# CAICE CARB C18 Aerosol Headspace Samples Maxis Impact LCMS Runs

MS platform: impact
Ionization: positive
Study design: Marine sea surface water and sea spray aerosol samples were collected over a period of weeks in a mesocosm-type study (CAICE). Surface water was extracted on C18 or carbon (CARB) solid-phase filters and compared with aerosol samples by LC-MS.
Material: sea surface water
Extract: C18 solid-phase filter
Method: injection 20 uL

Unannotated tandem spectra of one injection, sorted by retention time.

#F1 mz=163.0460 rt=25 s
over 15%: 106.0672 130.0646 133.0748 134.0776 145.0773. up to 15%: 91.0494 92.0465 109.0694 131.0677 132.0758 133.1057 135.0936 144.9205 146.0791.

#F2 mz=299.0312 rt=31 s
over 15%: 119.0622 198.9939 199.9993 200.9932 208.9891 210.9879. up to 15%: 108.0109 120.0624 124.0055 139.9277 163.0907 172.9438 179.1014 218.9377.

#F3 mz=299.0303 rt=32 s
over 15%: 198.9933 200.9917 201.9951 208.9875 210.9895. up to 15%: 83.1180 119.0577 180.9890 199.9960 209.9948 213.8826 224.1199 254.2723 299.0291.

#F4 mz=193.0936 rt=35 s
over 15%: 134.0497 147.0555 148.0595 161.0690 175.0875 176.0919 193.0960. up to 15%: 92.9972 93.0337 129.0493 135.0490 146.0820 160.0736 174.0748.

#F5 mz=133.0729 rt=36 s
over 15%: 51.9570 92.0487 118.0526 133.0752. up to 15%: 72.9993 131.0726.

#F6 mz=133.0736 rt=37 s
over 15%: 133.0758. up to 15%: 75.9130 77.0050 83.0835 92.0492 92.8611 93.0549 106.0645 111.9775 118.0537 119.0533 125.1284 131.0597.

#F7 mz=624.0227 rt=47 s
over 15%: 622.0294. up to 15%: 540.0056.

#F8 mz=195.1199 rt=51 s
over 15%: 104.0518 131.0614 132.0641. up to 15%: 98.9818 101.0461 102.0280 105.0531 132.9549 132.9893 133.1452 150.9671 151.0330 152.0980 178.1205.

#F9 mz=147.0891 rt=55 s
over 15%: 119.0579 131.0593 132.0681 147.0915. up to 15%: 104.0459 133.0724.

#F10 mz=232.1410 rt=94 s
over 15%: 146.0724 147.0781 160.0877 172.0841 174.0997 201.1221 202.1279. up to 15%: 101.9758 127.0757 131.0654 186.1043 188.1165 213.1039 216.1482.

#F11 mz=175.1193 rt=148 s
over 15%: 145.0767 146.0811. up to 15%: 47.0115 83.0637 92.0484 98.9739 131.0790 131.9935 132.9594 144.8869 147.0859 150.9695 159.0849 175.1223.

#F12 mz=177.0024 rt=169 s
over 15%: 131.0610 132.0681 133.0716 146.0793 175.1236. up to 15%: 92.0465 94.9500 98.0876 104.0466 105.0674 119.0577 120.0557 145.0731 150.0985.

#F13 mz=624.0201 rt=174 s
over 15%: 622.0289. up to 15%: 477.9901 540.0068.

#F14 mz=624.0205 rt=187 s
over 15%: 622.0297. up to 15%: 477.9892 540.0053 558.0193.

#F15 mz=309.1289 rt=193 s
over 15%: 211.0936 221.0808 235.0986 236.1056 237.1086 281.1435. up to 15%: 140.1111 177.0766 238.1164 248.1072 264.1087 277.1153 291.1253 294.1108.

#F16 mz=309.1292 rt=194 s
over 15%: 221.0844 235.0979 236.1046 237.1111 249.1189 291.1216 292.1387 294.1127. up to 15%: 146.9238 211.0952 221.1321 238.1153 248.1108 293.1090.

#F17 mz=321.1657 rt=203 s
over 15%: 107.0593 185.1096 186.1136 187.1224 200.1160 239.1198 276.1532 278.1237 291.1595 293.1758 293.2325 294.1766 303.1583 304.1637.

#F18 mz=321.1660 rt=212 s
over 15%: 248.1042 274.1314 283.1929 291.1597 292.1622 303.1595 304.1725. up to 15%: 90.0862 169.0743 183.8265 247.1080 255.1959 258.8782 286.1268.

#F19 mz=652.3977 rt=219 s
over 15%: 133.0859 622.0331. up to 15%: 177.1123 178.1207 268.9897 291.1728 299.1567 540.0093 558.0279 592.9142 622.1371 623.0360 624.0352 635.3724.

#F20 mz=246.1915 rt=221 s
over 15%: 133.0757 134.0789 145.0770. up to 15%: 54.0667 128.1294 132.0656 132.9230 135.0837 170.0817 217.1729 219.0878 222.1092 229.1795 244.2610.

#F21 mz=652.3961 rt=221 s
over 15%: 622.0272 623.0347. up to 15%: 133.0881 188.9850 292.9910 337.8683 393.9683 477.9822 501.8682 511.0201 540.0078 610.0054 622.1105 624.0384.

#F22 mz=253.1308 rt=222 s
over 15%: 194.0844 207.0917 219.0910 235.1265 236.1221 253.1334. up to 15%: 106.0646 119.0534 164.0520 168.0712 208.0989 217.9354 220.1021 233.7810.

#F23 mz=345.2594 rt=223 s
over 15%: 133.0752 134.0781 196.1713. up to 15%: 92.0466 133.0284 154.0714 187.1496 189.1080 213.1952 287.1824 311.1928 317.1919 325.2499 332.1647.

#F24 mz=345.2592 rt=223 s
over 15%: 133.0746 134.0795 196.1697 213.1975. up to 15%: 116.9903 195.7919 197.1772 214.0979 216.9589 243.1991 244.0154 267.1500 311.1366 326.0070.

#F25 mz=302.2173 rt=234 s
over 15%: 131.0664 145.0751 209.0593 257.1983 285.1952 286.2082. up to 15%: 140.1158 143.0665 143.1212 156.0524 156.0698 186.0657 201.0805 211.0797.

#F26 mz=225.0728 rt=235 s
over 15%: 153.0445 180.0573 198.0666. up to 15%: 101.0023 102.0422 119.0795 135.1191 155.0454 181.0535 182.0594 196.0953 199.0947 206.1797 208.0485.

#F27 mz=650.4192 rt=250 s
over 15%: 622.0294. up to 15%: 133.0833 172.9805 279.1684 286.8895 309.9384 317.8901 352.9908 364.8879 477.9872 540.0012 600.0810 621.5968 623.0403.

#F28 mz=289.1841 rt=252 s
over 15%: 131.0591 132.0686 229.1706 257.1653 258.1704. up to 15%: 129.0494 145.0788 146.0827 230.1751 243.1476 246.1043 247.1018 248.1135 253.1639.

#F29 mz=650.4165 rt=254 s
over 15%: 540.0024 622.0311. up to 15%: 269.0059 270.9761 322.9066 333.9575 394.0076 455.9956 477.9807 558.0273 622.3453 623.0294 624.0575 631.4417.

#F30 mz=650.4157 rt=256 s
over 15%: 622.0272 623.0290. up to 15%: 248.9638 322.2730 329.2357 334.9613 406.9244 412.3739 441.9692 477.9825 505.8362 539.9944 574.8459 622.1136.

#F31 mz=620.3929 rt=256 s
over 15%: 331.9558 393.9665 455.9847 457.9883 475.9938 477.9843 540.0043 541.0079 558.0161. up to 15%: 289.9458 291.9410 309.9530 391.9739 415.9700.

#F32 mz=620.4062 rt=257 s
over 15%: 289.9486 331.9512 371.9731 393.9662 415.9733 455.9856 475.9906 477.9876 540.0043 541.0218 558.0151. up to 15%: 269.9363 351.9604 413.9695.

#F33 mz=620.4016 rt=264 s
over 15%: 331.9601 353.9528 393.9712 413.9775 415.9749 455.9895 475.9920 477.9887 478.9758 540.0035 541.0099 558.0159. up to 15%: 269.9380 290.9315.

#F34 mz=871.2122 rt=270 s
over 15%: 233.1910 234.1942. up to 15%: 55.9726 220.1723 235.2001 243.0597 304.9593 489.9034 559.8947 568.8686 570.9526 579.7625 702.7353 823.5612.

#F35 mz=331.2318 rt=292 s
over 15%: 105.0289 132.0664 145.0793 146.0845 149.0586 285.2303 313.2289 314.2303. up to 15%: 150.1670 167.9954 172.1347 173.0355 283.2100 315.2368.

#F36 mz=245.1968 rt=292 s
over 15%: 132.0690 245.2005. up to 15%: 101.0064 129.1196 131.0542 145.0790 145.1028 149.8553 161.0705 172.2099 173.1323 177.1191 187.1634 216.7806.

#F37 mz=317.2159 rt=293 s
over 15%: 132.0679 145.0728 257.1972 285.1974. up to 15%: 123.0838 146.0771 170.0791 171.0869 181.0844 243.2023 249.1051 274.1278 286.1220 286.2030.

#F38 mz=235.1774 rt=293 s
over 15%: 75.9841 107.0582 113.0344 114.9516 120.0798 131.0860 136.1011 168.0701 180.1008 205.0876 206.0941 210.0814 230.1679 233.0945.

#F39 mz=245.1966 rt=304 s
over 15%: 132.0678 145.0757 146.0853 159.0920 243.1869. up to 15%: 54.9447 93.9587 104.0508 107.0870 111.0788 125.8303 134.0741 171.0895 205.1646.

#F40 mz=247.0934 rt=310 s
over 15%: 92.0504 119.0608 127.8774 129.0446 130.0376 132.0662 145.0739 148.9218 198.8675 220.0903 228.1390 245.1991. up to 15%: 114.0494 146.0864.

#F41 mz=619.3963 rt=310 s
over 15%: 351.9587 393.9676 415.9705 455.9849 476.0006 477.9919 540.0054 558.0179. up to 15%: 329.9542 331.9543 394.0057 413.9711 414.9522 478.9956.

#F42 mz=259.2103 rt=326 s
over 15%: 58.9620 98.9778 100.8945 108.0916 119.0145 132.0693 146.0883 159.0869 173.1155 209.0078 225.0411 227.0232 227.0921 243.1839.

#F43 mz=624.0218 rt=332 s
over 15%: 540.0053 622.0282. up to 15%: 477.9895.

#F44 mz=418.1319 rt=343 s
over 15%: 373.1212 374.1232 401.1136 402.1169. up to 15%: 104.9912 116.0780 157.1425 187.0012 320.8509 339.2808 373.3925 400.4721 401.1698 403.1114.

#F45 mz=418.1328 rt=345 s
over 15%: 373.1208 374.1234 401.1127 418.1362. up to 15%: 119.0579 128.9569 130.0159 180.9880 245.0823 254.9866 300.0745 375.1333 387.2246 402.1190.

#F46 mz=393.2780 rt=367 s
over 15%: 376.2603 377.2628. up to 15%: 275.1759 292.2014 293.1900 302.1870 358.2544 378.2685.

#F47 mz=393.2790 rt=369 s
over 15%: 292.1999 376.2601 377.2621. up to 15%: 140.0101 149.0311 157.0827 170.2219 198.1812 210.1189 219.1054 271.0910 293.1936 302.1854 378.2621.

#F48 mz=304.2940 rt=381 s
over 15%: 91.0524 212.2383 213.2494 259.0835. up to 15%: 57.0790 109.0988 113.0635 132.0680 135.1101 158.9827 199.2326 244.9269 263.0870 289.1442.

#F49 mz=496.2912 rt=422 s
over 15%: 141.0639 159.0791 160.0830 201.0879 202.0911 219.1751 367.1472 368.1687. up to 15%: 149.0727 150.0650 177.0929 219.1064 330.9709 397.2640.

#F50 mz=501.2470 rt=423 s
over 15%: 163.1191 172.9810 176.0202 186.9925 200.1799 266.9072 270.0024 275.8929 284.9569 288.0771 320.9297 351.2716 358.9044 385.1349.

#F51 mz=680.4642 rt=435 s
over 15%: 228.9821 439.2028 495.2671 496.2667 551.3268 552.3352 607.3845 608.3982 663.4473 664.4578. up to 15%: 306.9308 344.9974 383.1423 494.8379.

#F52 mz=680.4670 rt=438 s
over 15%: 268.9998 439.1978 495.2672 496.2648 551.3285 552.3309 607.3891 608.3991 663.4495. up to 15%: 214.9689 262.9742 609.4072 664.4528 665.4467.

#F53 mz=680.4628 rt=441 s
over 15%: 228.9872 268.9914 439.2053 439.2777 440.1839 495.2664 496.2673 551.3246 553.3302 607.3891 607.4561 608.4035 663.4530 664.4452.

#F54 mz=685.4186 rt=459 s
over 15%: 128.9526 187.9971 269.0033 290.9529 292.9609 358.8928 380.8887 418.8123 439.2153 553.3408 582.7505 609.3908 635.1013 685.4283.

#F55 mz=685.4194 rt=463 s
over 15%: 104.9931 128.9615 228.9811 254.9837 269.0021 281.9967 307.1026 310.9864 440.9463 441.2177 523.9121 542.2211 592.8262 608.3887.

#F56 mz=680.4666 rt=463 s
over 15%: 439.2060 440.2097 495.2648 496.2684 497.2768 551.3303 552.3304 607.3926 608.3987 663.4527 664.4542 665.4527. up to 15%: 211.1263 230.9382.

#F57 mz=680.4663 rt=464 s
over 15%: 228.9825 266.8974 439.2062 495.2639 496.2667 551.3254 552.3327 553.3277 607.3882 608.3954 663.4559 664.4581. up to 15%: 609.3815 665.4507.

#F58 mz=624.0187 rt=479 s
over 15%: 622.0300. up to 15%: 475.9910 477.9954 540.0057 558.0031 624.0233.

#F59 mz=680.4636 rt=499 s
over 15%: 439.2049 495.2643 496.2731 551.3276 552.3346 607.3907 608.3938 663.4548 664.4559. up to 15%: 186.9979 497.2691 553.3364 609.3992 665.4630.

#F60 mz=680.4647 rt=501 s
over 15%: 439.2037 495.2676 496.2702 551.3277 552.3344 607.3901 608.3953 663.4548 664.4590. up to 15%: 269.0004 383.1424 440.2045 497.2776 665.4622.

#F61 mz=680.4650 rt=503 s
over 15%: 439.2051 495.2678 496.2702 551.3289 552.3306 607.3914 608.3961 663.4556 664.4553. up to 15%: 104.9933 269.0024 432.9969 497.2652 609.3998.

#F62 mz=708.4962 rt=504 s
over 15%: 228.9885 352.9843 357.1398 384.1443 439.1947 495.2643 496.2670 551.3270 552.3303 607.3958 608.3958 609.3881 663.4445 664.4570.

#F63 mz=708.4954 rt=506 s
over 15%: 129.9869 228.9806 439.2027 440.2132 495.2655 496.2606 551.3298 552.3354 553.3356 607.3881 608.3927 609.3956 663.4514 664.4562.

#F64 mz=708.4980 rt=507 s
over 15%: 186.9945 228.9862 439.2086 495.2659 496.2720 551.3320 607.3950 608.3934 609.3867 663.4515 664.4503. up to 15%: 262.9811 552.3305 665.4412.

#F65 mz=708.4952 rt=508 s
over 15%: 228.9849 269.0024 439.2090 495.2657 496.2679 497.2814 551.3275 552.3318 607.3870 608.3921 663.4541 664.4625. up to 15%: 392.9792 609.4034.

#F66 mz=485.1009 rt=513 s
over 15%: 186.9961 187.0220 187.9969 207.0244 223.0697 224.0584 226.0580 281.0512 282.0601 283.0490 284.0580 284.8619 302.0560 465.0558.

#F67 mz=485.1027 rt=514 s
over 15%: 207.0332 209.0265 223.0636 224.0636 225.0665 225.0999 226.0535 227.0434 267.0085 283.0506 287.0054 299.0638 301.0582 485.1096.

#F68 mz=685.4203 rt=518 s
over 15%: 186.9955 269.0041 357.1483 371.1487 440.2047 465.6699 495.2642 496.2666 497.2717 552.3295 553.3241 608.3947 609.3879 665.4587.

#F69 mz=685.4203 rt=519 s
over 15%: 222.9731 268.9961 357.1552 358.1566 439.1458 441.2172 496.2662 497.2793 552.3329 553.3341 608.4036 609.3937 665.4615 666.4614.

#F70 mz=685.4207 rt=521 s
over 15%: 186.9972 262.9810 268.9897 357.1465 441.2034 495.2705 496.2702 497.2716 552.3168 553.3442 608.3963 609.3995 664.4677 665.4659.

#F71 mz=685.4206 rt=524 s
over 15%: 184.8909 187.0016 266.9064 269.0017 357.1535 416.8938 496.2625 497.2738 498.2780 552.3315 553.3370 609.3947 664.4609 665.4614.

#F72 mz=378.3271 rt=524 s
over 15%: 95.0802 129.9918 130.9884 132.9898 184.8909 191.0303 192.1037 224.0045 228.9904 233.1618 293.9966 294.1637 297.2378 363.1890.

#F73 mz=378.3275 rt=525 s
over 15%: 76.0763 95.0919 104.9904 126.0985 151.9736 154.9890 186.9898 212.0784 227.1976 244.1871 245.9740 275.0843 293.9866 299.2160.

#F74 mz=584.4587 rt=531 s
over 15%: 104.9871 105.9933 113.1363 133.0877 186.9939 221.1389 268.9902 273.1057 283.3011 361.1609 371.2315 385.8807 455.9717 458.8978.

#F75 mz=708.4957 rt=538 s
over 15%: 439.2064 495.2676 496.2664 551.3294 552.3295 607.3914 608.3959 663.4556 664.4564. up to 15%: 228.9852 440.2106 553.3380 609.3956 665.4621.

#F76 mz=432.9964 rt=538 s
over 15%: 104.9910 184.8889 186.9967 268.9986. up to 15%: 48.9819 101.1025 106.8775 128.9527 185.8943 187.9945 253.0919 266.9754 269.0459 418.3041.

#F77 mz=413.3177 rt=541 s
over 15%: 97.0984 104.9933 181.0457 184.8887 206.9333 231.1697 251.0757 252.8878 261.0706 262.9858 297.1404 369.1656 369.3375 371.2010.

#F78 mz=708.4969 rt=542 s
over 15%: 439.2081 495.2702 496.2705 551.3326 552.3364 607.3967 608.3961 663.4589 664.4616. up to 15%: 383.1449 497.2721 553.3392 609.4004 665.4668.

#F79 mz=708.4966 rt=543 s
over 15%: 439.2068 495.2694 496.2753 551.3312 552.3380 607.3932 608.3959 663.4580 664.4648. up to 15%: 440.2076 497.2841 553.3416 609.4023 665.4664.

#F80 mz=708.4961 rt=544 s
over 15%: 495.2698 496.2735 551.3317 552.3362 607.3953 608.3920 663.4557 664.4627. up to 15%: 228.9878 439.2070 440.2054 497.2766 553.3433 665.4611.

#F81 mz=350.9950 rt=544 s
over 15%: 104.9924 126.0992 184.8909 186.9973 269.0016 349.2083. up to 15%: 59.0312 98.9809 185.9129 186.8935 188.0039 227.2079 312.1506 337.0202.

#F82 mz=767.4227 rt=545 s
over 15%: 228.9875 254.9904 293.9952 432.9935 685.4404 686.4380. up to 15%: 104.9910 129.9875 271.9747 295.0131 330.9621 559.3476 685.5791 725.3923.

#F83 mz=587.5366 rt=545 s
over 15%: 104.9910 105.0338 129.0664 185.8885 186.9967 187.9983 200.8710 249.1198 286.9964 291.8951 315.9847 326.9586 416.9249 448.7884.

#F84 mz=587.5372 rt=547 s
over 15%: 113.1264 141.0651 184.8964 187.0007 252.9449 262.9740 266.8960 284.8513 292.0721 302.8337 349.8925 481.1928 511.1054 523.4249.

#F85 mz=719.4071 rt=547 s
over 15%: 186.9956 227.2081 228.9844 308.1293 347.8015 363.1840 371.2086 392.9978 395.2638 406.8602 474.2474 474.9813 497.0068 537.2684.

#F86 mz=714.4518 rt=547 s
over 15%: 159.0786 228.9881 307.1321 308.1346 325.1422 363.1966 455.1807 473.1950 474.2015 529.2546. up to 15%: 172.9760 497.2833 586.3223 610.4067.

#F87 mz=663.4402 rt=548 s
over 15%: 186.9980 254.9750 266.9005 269.0018 383.1478 439.2038 440.2180 495.2704 495.3526 496.2723 551.3326 553.3334 607.3933 608.4033.

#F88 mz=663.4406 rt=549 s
over 15%: 186.9972 228.9793 269.0029 439.2061 440.2060 495.2697 496.2714 497.2761 551.3333 552.3383 607.3923 608.3993 609.3953 622.0354.

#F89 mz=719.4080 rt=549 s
over 15%: 104.9882 202.8632 226.8757 228.9845 269.0069 269.8803 455.1941 474.2013 474.9911 495.2709 556.9899 558.9346 619.5028 654.3589.

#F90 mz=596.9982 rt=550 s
over 15%: 104.9957 186.9994 222.1441 266.8914 269.0019 310.3110. up to 15%: 120.9675 128.9527 163.1152 184.8892 227.2052 411.1717 577.9744 594.6049.

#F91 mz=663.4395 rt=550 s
over 15%: 186.9958 254.9850 268.9973 383.1363 439.2063 495.2701 496.2741 551.3296 552.3410 607.3959 608.4022. up to 15%: 348.9110 440.2067 609.4023.
